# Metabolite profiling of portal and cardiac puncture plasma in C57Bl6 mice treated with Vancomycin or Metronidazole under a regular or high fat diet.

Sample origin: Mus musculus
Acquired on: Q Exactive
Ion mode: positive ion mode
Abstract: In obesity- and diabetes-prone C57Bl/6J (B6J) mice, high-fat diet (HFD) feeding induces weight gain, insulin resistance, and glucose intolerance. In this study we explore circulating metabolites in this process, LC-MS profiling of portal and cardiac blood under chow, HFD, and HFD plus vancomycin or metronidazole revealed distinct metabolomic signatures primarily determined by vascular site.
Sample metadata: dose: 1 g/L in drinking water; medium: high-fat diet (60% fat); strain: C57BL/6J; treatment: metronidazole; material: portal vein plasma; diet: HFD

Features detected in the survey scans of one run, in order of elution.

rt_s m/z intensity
538 193.973 4.0e5
538 173.078 3.4e5
539 606.365 4.0e5
540 341.289 5.8e5
540 75.099 5.5e5
541 141.958 5.9e5
541 159.968 2.0e5
542 102.127 2.5e6
542 650.391 1.2e6
542 143.081 3.0e5
542 127.122 2.2e5
543 118.080 1.1e6
543 118.079 4.4e5
543 118.081 1.6e6
543 651.394 5.0e5
545 273.119 4.1e5
545 156.041 1.9e6
545 122.546 2.8e5
545 235.164 2.6e6
545 294.211 4.1e5
547 102.127 2.3e6
547 276.201 2.2e6
547 173.091 2.5e5
549 240.179 2.7e5
549 672.404 1.0e6
549 159.123 2.2e6
549 84.959 7.5e5
549 141.113 4.3e5
550 102.127 2.4e6
550 161.139 2.3e6
550 673.406 2.9e5
550 278.217 2.1e5
551 119.089 9.4e5
551 243.181 2.4e5
552 229.117 2.7e5
553 162.112 1.1e6
553 173.078 3.4e5
555 241.030 4.4e5
555 174.134 2.6e5
555 276.099 2.6e5
556 214.084 2.3e5
557 112.086 3.0e6
557 167.012 3.0e6
557 140.607 8.3e5
557 279.202 5.7e5
557 292.196 1.3e6
557 110.581 4.3e5
557 104.106 3.3e5
557 140.603 2.0e5
557 197.100 5.1e5
557 95.060 2.0e5
558 171.148 6.4e5
558 176.115 4.9e5
558 349.228 3.1e5
558 130.097 1.8e5
558 102.127 2.2e6
558 694.416 7.9e5
558 469.291 2.0e5
559 287.140 7.5e5
559 468.956 2.8e5
559 132.101 2.8e5
560 195.122 7.1e5
560 167.012 2.9e6
560 102.127 2.3e6
560 81.017 2.7e5
560 189.134 2.2e5
560 118.064 2.0e5
560 119.117 3.4e5
561 178.058 6.6e5
561 110.071 3.5e5
562 167.012 2.5e6
563 148.042 2.7e5
563 672.905 2.4e5
563 133.096 1.7e6
564 102.091 4.2e5
564 115.086 3.2e5
565 716.429 4.5e5
565 102.091 3.9e5
566 116.070 2.0e6
566 115.086 7.1e5
566 212.102 3.6e5
566 155.078 3.0e5
566 104.106 2.7e5
566 214.084 2.7e5
567 483.632 4.1e5
567 115.086 5.5e5
568 167.012 2.0e6
568 89.107 1.0e6
568 104.106 2.9e5
569 139.122 3.1e5
569 72.080 7.3e5
570 189.134 2.4e6
570 169.094 2.1e6
571 115.086 6.4e5
571 84.959 3.6e5
571 221.148 2.3e5
571 132.101 2.9e5
571 694.917 2.2e5
572 129.101 1.2e6
572 102.127 2.3e6
